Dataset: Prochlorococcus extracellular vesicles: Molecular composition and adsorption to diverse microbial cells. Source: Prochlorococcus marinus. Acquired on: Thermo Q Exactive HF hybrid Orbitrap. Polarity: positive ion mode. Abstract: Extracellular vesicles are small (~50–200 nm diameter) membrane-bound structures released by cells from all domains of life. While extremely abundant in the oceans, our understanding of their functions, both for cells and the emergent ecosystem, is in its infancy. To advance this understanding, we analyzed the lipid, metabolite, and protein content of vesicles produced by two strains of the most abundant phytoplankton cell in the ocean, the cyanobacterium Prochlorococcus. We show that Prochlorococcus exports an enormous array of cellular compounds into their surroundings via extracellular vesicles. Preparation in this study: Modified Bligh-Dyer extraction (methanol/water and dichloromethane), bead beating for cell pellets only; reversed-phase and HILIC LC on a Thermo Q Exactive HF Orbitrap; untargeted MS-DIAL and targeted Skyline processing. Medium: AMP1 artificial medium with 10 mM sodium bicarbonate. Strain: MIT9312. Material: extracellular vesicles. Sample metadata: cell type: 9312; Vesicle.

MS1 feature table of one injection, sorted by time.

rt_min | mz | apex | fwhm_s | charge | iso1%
24.47 | 454.833 | 3.3e5 | 11 | - | -
24.47 | 576.772 | 3.1e5 | 9 | - | -
24.47 | 119.982 | 2.5e5 | 13 | - | -
24.47 | 620.767 | 2.2e5 | 6 | - | -
24.48 | 802.706 | 5.5e5 | 6 | - | -
24.48 | 632.680 | 5.5e5 | 6 | - | -
24.48 | 700.688 | 5.4e5 | 6 | - | -
24.48 | 656.725 | 5.2e5 | 5 | - | -
24.48 | 678.707 | 4.9e5 | 5 | - | -
24.48 | 616.789 | 4.2e5 | 10 | - | -
24.48 | 536.785 | 4.2e5 | 6 | - | -
24.48 | 246.881 | 3.9e5 | 7 | - | -
24.48 | 880.682 | 3.8e5 | 6 | - | -
24.48 | 738.644 | 3.5e5 | 5 | - | -
24.48 | 734.698 | 3.5e5 | 6 | - | -
24.48 | 818.680 | 3.2e5 | 5 | - | -
24.48 | 744.770 | 3.0e5 | 5 | - | -
24.48 | 492.789 | 2.8e5 | 9 | - | -
24.48 | 205.956 | 2.8e5 | 24 | - | -
24.48 | 592.746 | 2.8e5 | 6 | - | -
24.48 | 738.728 | 2.6e5 | 8 | - | -
24.48 | 720.723 | 2.5e5 | 4 | - | -
24.48 | 484.763 | 2.4e5 | 5 | - | -
24.50 | 446.766 | 5.8e5 | 7 | - | -
24.50 | 406.776 | 5.7e5 | 7 | - | -
24.50 | 774.718 | 5.1e5 | 5 | - | -
24.50 | 614.759 | 5.1e5 | 7 | - | -
24.50 | 514.803 | 4.5e5 | 8 | - | -
24.50 | 512.742 | 4.4e5 | 7 | - | -
24.50 | 698.741 | 4.4e5 | 6 | - | -
24.50 | 460.744 | 4.2e5 | 7 | - | -
24.50 | 532.807 | 4.1e5 | 11 | - | -
24.50 | 384.794 | 4.0e5 | 7 | - | -
24.50 | 492.821 | 3.8e5 | 7 | - | -
24.50 | 676.760 | 3.5e5 | 6 | - | -
24.50 | 572.743 | 3.5e5 | 7 | - | -
24.50 | 470.807 | 3.5e5 | 11 | - | -
24.50 | 310.879 | 3.4e5 | 12 | - | -
24.50 | 544.753 | 3.3e5 | 6 | - | -
24.50 | 548.781 | 3.3e5 | 8 | - | -
24.50 | 716.660 | 3.2e5 | 5 | - | -
24.50 | 618.704 | 3.2e5 | 5 | - | -
24.50 | 392.864 | 2.9e5 | 5 | - | -
24.50 | 402.798 | 2.9e5 | 9 | - | -
24.50 | 672.699 | 2.6e5 | 5 | - | -
24.50 | 610.697 | 2.6e5 | 6 | - | -
24.50 | 436.828 | 2.1e5 | 5 | - | -
24.51 | 114.559 | 5.8e5 | 40 | - | -
24.51 | 380.790 | 4.9e5 | 10 | - | -
24.51 | 512.767 | 4.2e5 | 10 | - | -
24.51 | 256.860 | 4.2e5 | 7 | - | -
24.51 | 566.708 | 3.9e5 | 5 | - | -
24.51 | 164.898 | 3.7e5 | 10 | - | -
24.51 | 354.780 | 3.6e5 | 7 | - | -
24.51 | 530.744 | 3.1e5 | 7 | - | -
24.51 | 232.842 | 2.9e5 | 7 | - | -
24.51 | 608.751 | 2.7e5 | 6 | - | -
24.51 | 630.732 | 2.6e5 | 5 | - | -
24.51 | 504.734 | 2.6e5 | 6 | - | -
24.51 | 566.734 | 2.6e5 | 6 | - | -
24.51 | 650.715 | 2.5e5 | 6 | - | -
24.51 | 530.777 | 2.4e5 | 7 | - | -
24.51 | 528.715 | 2.4e5 | 6 | - | -
24.51 | 542.690 | 2.4e5 | 6 | - | -
24.51 | 350.827 | 2.1e5 | 5 | - | -
24.53 | 446.794 | 5.8e5 | 10 | - | -
24.53 | 420.751 | 5.2e5 | 8 | - | -
24.53 | 448.825 | 4.4e5 | 12 | - | -
24.53 | 422.814 | 3.7e5 | 8 | - | -
24.53 | 340.804 | 3.6e5 | 8 | - | -
24.53 | 362.812 | 2.9e5 | 7 | - | -
24.53 | 262.855 | 2.8e5 | 9 | - | -
24.53 | 314.787 | 2.5e5 | 7 | - | -
24.53 | 508.764 | 2.2e5 | 6 | - | -
24.53 | 482.752 | 2.1e5 | 5 | - | -
24.55 | 204.916 | 5.0e5 | 15 | - | -
24.55 | 284.866 | 3.7e5 | 14 | - | -
24.55 | 386.824 | 3.4e5 | 9 | - | -
24.55 | 570.763 | 3.0e5 | 9 | - | -
24.55 | 138.919 | 3.0e5 | 12 | - | -
24.55 | 276.831 | 2.7e5 | 9 | - | -
24.55 | 486.781 | 2.6e5 | 9 | - | -
24.55 | 238.868 | 2.5e5 | 12 | - | -
24.55 | 180.871 | 2.4e5 | 7 | - | -
24.55 | 564.755 | 2.4e5 | 8 | - | -
24.55 | 356.805 | 2.3e5 | 8 | - | -
24.55 | 260.883 | 2.3e5 | 10 | - | -
24.55 | 338.832 | 2.1e5 | 7 | - | -
24.55 | 644.709 | 2.0e5 | 5 | - | -
24.55 | 398.769 | 2.0e5 | 6 | - | -
24.55 | 424.779 | 2.0e5 | 7 | - | -
24.55 | 222.894 | 2.0e5 | 13 | - | -
24.55 | 502.755 | 1.6e5 | 9 | - | -
24.56 | 326.887 | 4.5e5 | 15 | - | -
24.56 | 464.799 | 4.1e5 | 10 | - | -
24.56 | 260.850 | 3.9e5 | 12 | - | -
24.56 | 314.818 | 3.9e5 | 10 | - | -
24.56 | 274.858 | 3.8e5 | 12 | - | -
24.56 | 318.816 | 3.3e5 | 11 | - | -
24.56 | 342.835 | 3.1e5 | 11 | - | -
